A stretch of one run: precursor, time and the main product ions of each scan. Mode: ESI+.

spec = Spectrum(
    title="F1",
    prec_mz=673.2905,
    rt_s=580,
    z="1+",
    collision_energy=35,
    peaks=[(673.2894, 100), (460.1796, 7), (475.2266, 6), (628.2697, 3), (378.1744, 2), (532.2469, 1), (668.8901, 1), (519.1091, 1), (304.1406, 1), (410.1650, 1), (583.0745, 1), (121.9288, 1), (410.0484, 1)]
)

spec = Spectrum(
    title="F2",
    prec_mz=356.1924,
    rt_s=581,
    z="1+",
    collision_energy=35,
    peaks=[(70.0648, 100), (186.1231, 61), (143.0809, 37), (171.0762, 34), (127.0861, 30), (311.1706, 28), (86.0597, 28), (155.0809, 25), (339.1664, 23), (169.0966, 22), (141.1014, 20), (268.1287, 18), (243.1441, 17), (115.0864, 12)]
)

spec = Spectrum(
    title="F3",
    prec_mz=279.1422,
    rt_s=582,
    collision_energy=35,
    peaks=[(219.0561, 100), (279.1419, 27), (149.0227, 22), (173.0506, 10), (201.0455, 8), (57.0696, 4), (121.0278, 4), (87.0435, 4), (268.7949, 4), (233.8362, 3), (150.9267, 3), (147.0552, 3), (160.9010, 3)]
)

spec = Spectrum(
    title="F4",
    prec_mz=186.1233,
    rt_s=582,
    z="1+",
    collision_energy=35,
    peaks=[(85.0393, 100), (169.0966, 89), (113.0341, 40), (84.0804, 31), (57.0696, 21), (186.1228, 20), (70.0648, 16), (98.0599, 14), (141.1018, 13), (93.8752, 12), (127.0860, 11), (174.1846, 10)]
)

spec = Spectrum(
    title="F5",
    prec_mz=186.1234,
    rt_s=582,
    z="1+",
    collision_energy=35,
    peaks=[(173.4591, 100), (86.0598, 62), (65.6065, 48), (134.6309, 48), (69.0696, 46), (102.7182, 40), (88.0570, 38), (85.2894, 36), (94.3032, 35), (55.2777, 35), (63.7238, 35), (56.4622, 32)]
)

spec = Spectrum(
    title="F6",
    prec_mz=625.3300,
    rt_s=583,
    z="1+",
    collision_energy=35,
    peaks=[(625.3312, 100), (155.0809, 24), (497.2693, 20), (226.1185, 19), (127.0864, 17), (201.9441, 10), (440.7421, 10), (483.6960, 10), (177.9770, 9), (380.3941, 9), (169.1334, 9), (550.0314, 8), (232.8659, 8)]
)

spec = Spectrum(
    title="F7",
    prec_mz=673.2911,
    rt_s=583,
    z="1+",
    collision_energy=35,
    peaks=[(673.2875, 100), (475.2254, 8), (460.1790, 7), (628.2637, 4), (665.6102, 3), (239.2495, 3), (320.0269, 3), (350.0900, 3), (389.1532, 3), (145.0511, 3)]
)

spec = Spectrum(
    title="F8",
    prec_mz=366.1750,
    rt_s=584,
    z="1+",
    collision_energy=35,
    peaks=[(366.1743, 100), (265.1262, 30), (322.1469, 15), (246.0440, 2), (164.0385, 2), (232.2675, 2), (103.9103, 2), (148.9645, 2), (315.9423, 2), (92.1043, 2), (83.9771, 2)]
)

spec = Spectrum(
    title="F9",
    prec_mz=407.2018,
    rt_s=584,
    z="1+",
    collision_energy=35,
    peaks=[(407.2020, 100), (348.1648, 8), (356.3605, 4), (96.9731, 4), (73.8816, 4), (97.9080, 4), (222.1214, 4)]
)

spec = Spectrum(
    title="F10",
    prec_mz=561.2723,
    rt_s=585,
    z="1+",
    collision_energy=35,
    peaks=[(561.2743, 100), (433.2104, 8), (348.1637, 4), (275.2054, 3), (460.7704, 2), (349.3730, 2), (336.1613, 2), (243.2246, 2), (403.7615, 2), (226.1176, 2), (88.9208, 2), (369.0406, 2)]
)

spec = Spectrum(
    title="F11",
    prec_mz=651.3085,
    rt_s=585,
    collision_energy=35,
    peaks=[(359.0633, 100), (390.4756, 90), (399.4146, 86), (127.0862, 83), (89.0594, 82)]
)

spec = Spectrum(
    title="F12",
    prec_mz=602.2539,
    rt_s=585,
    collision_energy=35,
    peaks=[(602.2521, 100), (404.1899, 11), (460.1798, 10), (89.0592, 2), (461.2123, 2), (237.8645, 2), (191.1202, 2), (135.8984, 2), (565.4143, 2), (76.9890, 2), (332.2095, 2), (438.0762, 2), (199.1258, 1), (129.9205, 1)]
)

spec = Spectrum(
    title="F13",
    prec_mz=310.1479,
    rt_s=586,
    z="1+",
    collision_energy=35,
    peaks=[(310.1483, 100), (258.0880, 12), (92.1144, 10), (134.8971, 9)]
)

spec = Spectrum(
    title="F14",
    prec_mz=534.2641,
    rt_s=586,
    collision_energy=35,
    peaks=[(534.2635, 100), (504.2512, 5), (435.1950, 5), (293.1581, 3), (516.2557, 3), (463.2265, 3), (394.7664, 3), (89.0594, 3), (106.9495, 3), (312.9489, 2), (216.8895, 2)]
)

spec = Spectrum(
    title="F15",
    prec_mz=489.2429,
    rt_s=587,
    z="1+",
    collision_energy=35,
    peaks=[(348.1632, 100), (291.1415, 69), (362.1793, 67), (265.1264, 28), (75.8994, 27), (134.8242, 26), (125.0479, 22), (142.0670, 22)]
)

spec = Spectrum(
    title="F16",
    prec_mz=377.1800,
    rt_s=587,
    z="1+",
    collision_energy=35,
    peaks=[(377.1795, 100), (209.8705, 35), (251.0309, 28), (95.0325, 24)]
)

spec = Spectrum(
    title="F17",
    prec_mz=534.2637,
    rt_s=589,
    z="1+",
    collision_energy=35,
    peaks=[(534.2634, 100), (435.1941, 6), (89.0592, 3), (516.2527, 3), (392.1910, 3), (408.4393, 2), (486.9734, 2), (478.9513, 2), (264.1292, 2), (91.8773, 2)]
)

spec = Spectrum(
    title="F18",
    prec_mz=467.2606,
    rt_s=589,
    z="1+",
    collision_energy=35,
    peaks=[(70.0648, 100), (467.2638, 70), (127.0862, 52), (385.0913, 42), (386.4680, 39), (364.2841, 38), (99.0758, 36), (101.0862, 36), (211.9994, 35), (351.2548, 35), (232.7880, 34)]
)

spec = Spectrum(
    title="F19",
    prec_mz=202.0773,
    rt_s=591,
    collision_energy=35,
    peaks=[(202.0771, 100), (168.0649, 6), (87.9371, 4), (170.8356, 4), (73.0008, 4), (68.0513, 4)]
)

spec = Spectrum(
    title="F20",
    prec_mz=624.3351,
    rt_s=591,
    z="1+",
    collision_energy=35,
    peaks=[(624.3392, 100), (454.2296, 83), (127.0861, 49), (339.2021, 35), (133.0854, 32), (357.1759, 31), (155.0809, 28), (606.3273, 27), (396.2259, 27), (422.7681, 27), (477.2922, 25), (285.0677, 25), (121.0884, 23), (183.0756, 23)]
)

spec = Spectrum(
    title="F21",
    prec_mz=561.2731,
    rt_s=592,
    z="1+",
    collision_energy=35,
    peaks=[(561.2733, 100), (147.8527, 9), (545.2715, 8), (455.7370, 8), (223.9756, 8), (215.1016, 8), (101.1337, 8), (149.9416, 8), (153.8185, 7), (268.2140, 7), (104.9968, 7)]
)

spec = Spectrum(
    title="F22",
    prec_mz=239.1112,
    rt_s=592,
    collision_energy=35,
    peaks=[(173.4590, 100), (239.1107, 68), (89.0593, 64), (73.7807, 12), (73.7649, 10), (75.2469, 10), (233.3707, 9), (81.8526, 9), (96.3562, 9), (109.5027, 8), (65.4942, 8), (60.5112, 8)]
)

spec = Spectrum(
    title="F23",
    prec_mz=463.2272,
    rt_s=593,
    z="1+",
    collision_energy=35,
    peaks=[(89.0594, 100), (438.0972, 89), (68.0430, 86), (360.8300, 84), (225.1243, 81), (282.7983, 79), (127.0500, 79), (221.9616, 69), (174.9310, 66)]
)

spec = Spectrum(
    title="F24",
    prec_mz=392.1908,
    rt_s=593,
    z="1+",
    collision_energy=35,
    peaks=[(392.1901, 100), (293.1213, 9), (321.1140, 3), (195.8104, 3), (264.1317, 3), (108.0576, 2), (274.0589, 2), (83.9847, 2)]
)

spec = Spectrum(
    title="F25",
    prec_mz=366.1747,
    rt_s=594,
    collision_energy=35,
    peaks=[(366.1747, 100), (322.1479, 12), (329.7697, 6), (118.9396, 6)]
)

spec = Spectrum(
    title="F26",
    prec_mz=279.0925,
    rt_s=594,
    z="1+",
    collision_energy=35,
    peaks=[(173.4597, 100), (147.3620, 96), (147.3537, 82), (147.3449, 65), (147.3709, 63), (147.3795, 53), (147.3356, 51), (83.9868, 49), (69.8730, 46), (107.4853, 45), (80.9781, 44), (70.4874, 42), (77.1574, 41), (271.8603, 40)]
)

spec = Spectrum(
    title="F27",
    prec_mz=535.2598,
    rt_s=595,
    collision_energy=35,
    peaks=[(535.2582, 100), (490.2371, 6), (265.1260, 5), (407.1997, 5), (89.0592, 4), (336.1620, 4), (322.1476, 4), (517.2489, 2), (127.0859, 2), (475.2472, 2), (162.2043, 2)]
)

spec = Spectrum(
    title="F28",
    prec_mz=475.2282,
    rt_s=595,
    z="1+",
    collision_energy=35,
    peaks=[(475.2267, 100), (378.1743, 4), (430.2025, 3), (208.1055, 3), (151.0291, 3), (228.8626, 3), (78.9923, 2), (70.0648, 2), (182.1300, 2)]
)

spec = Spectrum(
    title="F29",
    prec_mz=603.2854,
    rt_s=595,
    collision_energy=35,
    peaks=[(603.2845, 100), (390.1754, 4), (433.2169, 4), (333.1508, 3), (558.2608, 2), (265.1263, 2), (568.2140, 2), (276.3275, 2), (543.3147, 2), (598.4925, 2), (419.8083, 1), (128.0289, 1)]
)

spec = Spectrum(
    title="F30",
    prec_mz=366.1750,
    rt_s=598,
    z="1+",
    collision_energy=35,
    peaks=[(366.1748, 100), (293.1208, 6), (91.8728, 4), (78.8753, 4), (245.9653, 4), (292.2731, 4), (116.8834, 4), (315.8489, 4)]
)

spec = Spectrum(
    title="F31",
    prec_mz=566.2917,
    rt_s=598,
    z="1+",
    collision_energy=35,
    peaks=[(566.2915, 100), (451.2289, 18), (226.1178, 17), (173.0915, 12), (341.1815, 11), (394.2084, 9), (366.2123, 8), (141.1015, 8), (479.2242, 8), (398.2032, 7), (169.0965, 7), (155.0809, 6), (127.0862, 6), (116.0702, 5)]
)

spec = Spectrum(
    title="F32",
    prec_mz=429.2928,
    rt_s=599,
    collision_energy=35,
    peaks=[(429.2924, 100), (70.0648, 12), (131.0812, 12), (285.1667, 7), (203.8801, 6), (93.9854, 5)]
)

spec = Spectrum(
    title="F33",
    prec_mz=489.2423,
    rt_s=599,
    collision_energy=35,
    peaks=[(489.2426, 100), (152.9263, 13), (143.1422, 12), (262.7614, 12), (225.9578, 12), (144.9592, 12), (205.1257, 11), (109.1136, 11)]
)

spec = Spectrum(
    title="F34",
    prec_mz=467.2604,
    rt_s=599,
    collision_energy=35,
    peaks=[(173.4586, 100), (295.6366, 48), (108.4769, 46), (221.3165, 44), (357.4738, 42), (330.9588, 41), (321.9341, 41), (323.4159, 41), (223.3512, 40), (217.5946, 40), (77.5843, 39), (94.4677, 38), (129.7744, 38), (99.8826, 34)]
)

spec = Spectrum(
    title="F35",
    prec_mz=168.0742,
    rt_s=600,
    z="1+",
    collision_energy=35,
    peaks=[(168.0737, 100), (84.9594, 85), (94.9290, 44), (97.9410, 34)]
)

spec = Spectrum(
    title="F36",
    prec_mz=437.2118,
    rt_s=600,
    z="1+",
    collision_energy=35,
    peaks=[(437.2116, 100), (165.1176, 4), (250.1725, 4), (429.9456, 4), (111.9964, 4)]
)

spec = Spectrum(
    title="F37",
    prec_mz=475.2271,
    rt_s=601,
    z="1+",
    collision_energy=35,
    peaks=[(475.2265, 100), (378.1738, 3), (430.2070, 2), (406.1691, 2), (208.1047, 2), (291.1061, 1), (106.0075, 1), (165.7948, 1), (424.6823, 1), (75.0235, 1), (243.8973, 1), (284.8352, 1), (164.1917, 1), (125.8682, 1)]
)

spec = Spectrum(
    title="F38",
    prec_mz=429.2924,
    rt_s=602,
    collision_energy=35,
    peaks=[(429.2928, 100), (205.9947, 26), (121.1009, 24), (341.1156, 24), (70.0649, 22), (130.0057, 20), (159.8893, 20)]
)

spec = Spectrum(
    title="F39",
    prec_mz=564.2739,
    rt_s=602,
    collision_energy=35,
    peaks=[(564.2737, 100), (133.0854, 9), (89.0592, 7), (546.2633, 5), (268.1262, 5), (396.1840, 3), (239.7576, 3), (547.3323, 3), (123.0394, 3), (445.3481, 3), (501.3794, 3), (110.0446, 3), (87.0437, 2), (271.8918, 2)]
)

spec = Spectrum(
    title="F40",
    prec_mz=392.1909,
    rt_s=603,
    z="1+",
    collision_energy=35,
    peaks=[(392.1900, 100), (264.1306, 9), (87.9036, 3), (87.0836, 3), (150.8401, 3), (371.2504, 3), (116.0549, 3), (276.8815, 2), (77.9708, 2)]
)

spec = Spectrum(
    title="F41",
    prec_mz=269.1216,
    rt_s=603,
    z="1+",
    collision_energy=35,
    peaks=[(269.1212, 100), (225.0951, 17), (182.0806, 15), (60.0442, 14), (110.0708, 13), (136.0756, 11), (165.0541, 8), (133.0674, 8), (148.0679, 7), (266.0387, 7), (169.7928, 7), (156.9629, 7), (68.9106, 7), (136.0502, 7)]
)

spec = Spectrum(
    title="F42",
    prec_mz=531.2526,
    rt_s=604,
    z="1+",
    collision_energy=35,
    peaks=[(531.2522, 100), (432.1845, 12), (361.1842, 5), (460.1815, 2), (319.1366, 1), (418.2049, 1), (447.4294, 1), (161.0083, 1), (341.7186, 1), (222.1925, 1), (145.1659, 1), (133.8237, 1)]
)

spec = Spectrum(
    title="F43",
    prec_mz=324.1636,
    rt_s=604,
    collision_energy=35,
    peaks=[(324.1631, 100), (115.0749, 35), (208.7687, 22), (145.8599, 21), (303.9979, 21), (63.9662, 19), (154.9117, 19)]
)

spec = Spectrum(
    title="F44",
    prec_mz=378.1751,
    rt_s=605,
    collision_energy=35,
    peaks=[(378.1744, 100), (366.7480, 47), (214.2325, 40), (159.8641, 39)]
)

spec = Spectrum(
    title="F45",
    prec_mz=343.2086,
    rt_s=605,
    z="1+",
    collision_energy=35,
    peaks=[(173.4622, 100), (70.0648, 58), (343.2088, 57), (223.5541, 12), (198.1396, 12), (65.2200, 11), (139.1907, 11), (102.4315, 11)]
)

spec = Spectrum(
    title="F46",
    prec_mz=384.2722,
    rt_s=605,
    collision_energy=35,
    peaks=[(384.2717, 100), (70.0648, 25), (117.0907, 15), (211.1544, 11), (175.1324, 10), (169.1331, 9), (192.9961, 8), (197.1274, 7), (129.1018, 7), (234.1667, 7), (309.0594, 7)]
)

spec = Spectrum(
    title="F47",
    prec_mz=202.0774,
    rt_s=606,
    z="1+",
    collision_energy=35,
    peaks=[(202.0772, 100), (97.0454, 4), (83.9335, 4), (67.9574, 3), (126.8397, 3)]
)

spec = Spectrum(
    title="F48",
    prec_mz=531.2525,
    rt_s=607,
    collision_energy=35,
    peaks=[(531.2529, 100), (432.1850, 11), (361.1827, 6), (411.3792, 6)]
)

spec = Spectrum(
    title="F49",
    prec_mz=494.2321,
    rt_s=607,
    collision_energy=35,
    peaks=[(494.2326, 100), (450.2063, 12), (189.0861, 12), (120.0803, 8), (476.2238, 5), (86.0596, 5), (70.0650, 5), (226.1196, 5), (89.0594, 5), (297.7709, 5), (117.9343, 4)]
)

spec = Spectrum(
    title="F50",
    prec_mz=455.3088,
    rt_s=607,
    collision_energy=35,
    peaks=[(455.3084, 100), (70.0648, 23), (438.2828, 8), (226.1179, 7), (242.2979, 7), (384.0175, 7), (66.8931, 6), (169.1323, 6), (433.0546, 6), (143.0547, 6), (254.1510, 6)]
)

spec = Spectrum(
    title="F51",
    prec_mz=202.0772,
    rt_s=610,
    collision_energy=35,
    peaks=[(202.0771, 100), (131.0810, 8), (86.0597, 7), (62.0596, 4), (75.9451, 3), (149.0141, 3)]
)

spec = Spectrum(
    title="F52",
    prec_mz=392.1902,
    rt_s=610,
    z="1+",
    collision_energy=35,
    peaks=[(392.1902, 100), (329.9995, 3), (308.8830, 2), (207.1103, 2), (104.9975, 2), (65.0316, 2)]
)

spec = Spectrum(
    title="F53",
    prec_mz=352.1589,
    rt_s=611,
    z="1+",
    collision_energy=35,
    peaks=[(352.1584, 100), (265.1262, 27), (322.1471, 11), (208.1054, 6), (91.0915, 2)]
)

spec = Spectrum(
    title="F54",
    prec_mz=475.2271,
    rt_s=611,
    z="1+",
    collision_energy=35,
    peaks=[(475.2266, 100), (307.1368, 7), (250.1155, 5), (378.1740, 4), (457.2162, 4), (203.0397, 3), (427.4517, 2), (317.1206, 2), (126.9094, 2), (277.0202, 2), (368.3676, 1), (290.8484, 1), (151.8677, 1), (231.0587, 1)]
)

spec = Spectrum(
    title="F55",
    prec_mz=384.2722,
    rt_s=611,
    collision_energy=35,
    peaks=[(384.2719, 100), (117.0904, 43), (70.0649, 32), (129.1017, 21), (175.1329, 21), (212.1797, 21), (367.2709, 20), (218.0886, 17), (313.2446, 17), (230.0418, 16)]
)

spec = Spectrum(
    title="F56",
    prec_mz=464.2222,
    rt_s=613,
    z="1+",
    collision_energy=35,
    peaks=[(464.2227, 100), (291.1411, 7), (443.4832, 4), (253.0447, 4), (67.8843, 4), (200.8594, 4)]
)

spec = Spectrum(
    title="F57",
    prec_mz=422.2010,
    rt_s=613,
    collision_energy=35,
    peaks=[(422.2010, 100), (392.1910, 12), (335.1692, 6), (321.1547, 4), (360.8203, 4), (191.2325, 4), (399.6522, 4), (106.0567, 3), (180.9805, 3), (99.1106, 3), (125.9582, 3), (386.7125, 3), (263.8075, 3)]
)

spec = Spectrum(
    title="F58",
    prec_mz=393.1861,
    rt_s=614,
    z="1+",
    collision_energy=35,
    peaks=[(393.1858, 100), (348.1649, 5), (194.0901, 4), (77.9837, 4), (298.6742, 3), (292.0581, 3), (121.9433, 3), (162.9632, 3), (103.8517, 3)]
)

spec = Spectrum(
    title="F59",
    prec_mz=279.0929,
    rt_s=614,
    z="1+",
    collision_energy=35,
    peaks=[(251.1110, 100), (157.1597, 69), (150.8633, 64), (130.1711, 62), (92.0690, 62), (118.9474, 58), (62.9260, 57), (120.8873, 49)]
)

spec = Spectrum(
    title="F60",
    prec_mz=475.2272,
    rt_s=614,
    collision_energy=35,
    peaks=[(475.2271, 100), (376.1598, 9), (250.1155, 5), (237.7296, 4), (378.1738, 4), (461.2727, 3), (166.0991, 3)]
)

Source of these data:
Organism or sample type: Homo sapiens
Mass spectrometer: Obitrap ID-X Tribrid
Sample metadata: method: HILIC, positive ESI, metabolomics; decomposition stage: Skeletonised; clinical group: deceased body donor; material: tibial bone; time: 790 days post-mortem
Data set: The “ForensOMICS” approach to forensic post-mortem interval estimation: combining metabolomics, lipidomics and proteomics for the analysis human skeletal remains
